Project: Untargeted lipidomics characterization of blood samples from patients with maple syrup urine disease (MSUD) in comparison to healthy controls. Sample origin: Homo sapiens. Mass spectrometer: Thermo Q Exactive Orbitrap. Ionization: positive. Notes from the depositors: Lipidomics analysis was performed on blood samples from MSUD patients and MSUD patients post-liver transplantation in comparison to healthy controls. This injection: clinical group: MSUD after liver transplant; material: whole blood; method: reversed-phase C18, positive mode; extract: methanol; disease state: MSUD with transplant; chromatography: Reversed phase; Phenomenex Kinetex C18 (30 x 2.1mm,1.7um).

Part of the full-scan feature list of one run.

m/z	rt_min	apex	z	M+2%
202.093	4.78	6.5e4	-	-
183.010	4.78	6.1e4	-	-
205.111	4.78	6.0e4	-	-
262.150	4.78	5.7e4	-	-
159.019	4.78	5.6e4	-	-
197.022	4.78	5.2e4	-	-
261.155	4.78	4.4e4	-	-
487.361	4.78	4.2e4	-	-
140.986	4.78	4.0e4	-	-
547.361	4.78	3.4e4	-	-
185.082	4.78	3.2e4	-	-
591.388	4.78	2.9e4	-	-
635.413	4.78	2.8e4	-	-
503.334	4.78	2.7e4	-	-
679.439	4.78	2.3e4	-	-
368.426	4.80	1.3e5	1	-
284.331	4.80	1.3e5	-	-
365.106	4.80	1.3e5	-	-
331.209	4.80	9.7e4	-	-
339.140	4.80	9.4e4	-	-
342.337	4.80	8.3e4	-	-
366.337	4.80	7.6e4	-	-
225.108	4.80	6.1e4	-	-
443.335	4.80	5.7e4	-	-
165.051	4.80	4.4e4	-	-
129.103	4.80	4.4e4	-	-
368.353	4.80	3.8e4	-	-
370.368	4.80	3.8e4	-	-
312.363	4.80	3.2e4	-	-
305.157	4.80	3.1e4	-	-
399.309	4.80	3.1e4	-	-
612.985	4.80	2.8e4	-	-
340.394	4.80	2.8e4	-	-
515.008	4.80	2.7e4	-	-
317.194	4.80	2.1e4	-	-
373.220	4.80	1.5e4	-	-
350.016	4.83	2.1e5	-	-
233.150	4.83	1.5e5	-	-
261.131	4.83	1.4e5	-	-
349.018	4.83	1.0e5	-	-
371.998	4.83	7.6e4	-	-
257.933	4.83	6.3e4	-	-
158.165	4.83	5.2e4	-	-
351.014	4.83	3.7e4	-	-
780.589	4.83	3.3e4	-	-
149.019	4.83	2.9e4	-	-
778.574	4.83	2.9e4	-	-
329.194	4.83	1.9e4	-	-
133.134	4.85	5.3e4	-	-
718.539	4.85	4.1e4	-	-
473.265	4.85	1.6e4	-	-
1368.360	4.87	3.7e4	-	-
1367.961	4.87	3.4e4	-	-
984.558	4.87	3.0e4	-	-
769.557	4.87	1.7e4	-	-
1139.966	4.89	1.4e4	-	-
610.541	4.89	1.1e4	-	-
